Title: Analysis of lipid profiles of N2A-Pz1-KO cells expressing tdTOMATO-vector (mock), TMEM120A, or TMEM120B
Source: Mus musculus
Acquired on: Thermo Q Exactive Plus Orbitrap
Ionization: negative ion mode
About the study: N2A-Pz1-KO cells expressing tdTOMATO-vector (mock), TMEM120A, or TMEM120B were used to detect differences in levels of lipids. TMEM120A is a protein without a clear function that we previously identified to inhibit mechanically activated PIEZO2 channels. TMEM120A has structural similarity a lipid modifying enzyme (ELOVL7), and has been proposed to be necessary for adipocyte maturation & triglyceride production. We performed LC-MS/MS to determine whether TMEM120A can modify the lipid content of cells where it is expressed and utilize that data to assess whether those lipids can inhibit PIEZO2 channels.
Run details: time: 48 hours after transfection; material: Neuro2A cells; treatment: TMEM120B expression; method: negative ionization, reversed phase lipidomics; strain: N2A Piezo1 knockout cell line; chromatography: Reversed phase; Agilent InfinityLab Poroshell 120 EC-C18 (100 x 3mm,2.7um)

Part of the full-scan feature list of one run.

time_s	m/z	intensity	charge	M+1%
813	830.592	1.3e6	-	-
813	893.248	6.2e5	-	-
814	764.526	8.9e6	1	48
814	776.583	8.7e6	1	45
814	866.229	8.9e5	1	36
815	917.615	6.9e5	1	55
815	831.596	6.6e5	-	-
815	395.389	6.5e5	1	27
815	858.587	4.1e5	1	49
816	792.578	1.5e7	1	50
816	852.637	5.1e6	1	49
816	874.582	7.5e5	1	48
816	854.595	4.1e5	1	43
817	365.342	6.1e6	1	27
817	727.529	3.7e5	-	-
817	850.600	3.5e5	1	55
817	890.273	3.9e6	1	35
817	762.965	7.0e5	2	98
818	795.553	3.5e5	1	39
819	599.500	1.9e6	1	36
819	826.597	9.2e5	1	52
820	900.597	2.0e6	1	51
820	572.481	1.5e6	1	39
820	880.610	7.3e5	-	-
820	794.550	5.8e5	-	-
820	821.568	4.9e5	1	55
821	815.630	3.8e5	-	-
821	658.541	6.2e5	1	45
822	818.593	6.6e7	1	48
822	596.525	1.5e7	1	41
822	802.599	2.6e6	1	52
822	409.405	2.0e6	1	31
822	878.652	1.8e6	1	52
822	407.389	1.1e6	1	30
822	691.513	3.9e5	-	-
822	1173.762	3.4e5	-	-
823	674.514	1.9e6	1	41
823	1176.781	1.1e6	1	47
823	536.504	4.6e5	-	-
824	852.615	7.1e5	1	63
824	881.613	3.9e5	-	-
825	740.524	5.7e6	1	47
825	822.287	1.8e6	-	-
825	1175.778	1.4e6	-	-
825	752.526	5.6e5	1	47
825	744.556	4.3e5	-	-
825	1174.766	3.4e5	-	-
825	881.330	3.1e6	1	21
825	748.531	2.8e6	1	52
825	690.509	1.1e6	-	-
825	804.295	1.1e6	-	-
825	728.523	7.3e5	1	51
825	880.657	3.8e5	1	29
826	391.358	4.2e5	-	-
826	1015.534	3.6e5	1	25
826	724.529	8.9e6	1	46
827	818.310	1.9e8	1	34
827	716.524	3.0e7	1	43
827	794.266	2.6e7	1	32
827	880.326	8.2e6	-	-
827	821.284	5.5e6	-	-
827	700.530	3.0e6	-	-
827	353.342	2.0e6	1	24
827	312.291	1.6e6	1	27
827	250.145	4.7e5	1	22
827	823.289	4.5e5	-	-
827	805.299	4.1e5	-	-
827	778.542	4.1e5	1	41
827	893.614	3.7e5	-	-
827	904.666	3.7e5	-	-
827	774.546	7.8e5	-	-
827	1014.530	6.2e5	-	-
828	1042.561	5.1e5	1	54
828	325.184	1.5e6	-	-
828	701.533	1.3e6	1	28
828	423.420	6.7e5	-	-
829	844.610	3.1e7	1	52
829	868.610	2.3e6	1	55
829	847.620	1.3e6	-	-
829	775.550	5.6e5	-	-
829	523.020	6.5e5	-	-
829	806.594	4.0e5	-	-
830	742.540	3.2e7	1	46
830	750.547	5.1e6	1	48
830	311.168	1.8e6	-	-
830	339.200	1.1e6	1	22
830	622.542	7.2e5	1	38
830	798.270	4.9e5	-	-
830	790.541	1.4e7	1	49
830	265.148	1.9e6	-	-
830	688.529	3.4e5	1	44
831	780.605	1.0e6	-	-
831	297.153	7.1e5	-	-
831	906.626	3.7e5	-	-
832	926.612	7.6e5	1	60
832	312.172	3.9e5	-	-
832	379.358	3.5e5	-	-
832	768.548	3.5e6	1	25
832	828.613	9.5e5	-	-
832	894.626	7.8e5	-	-
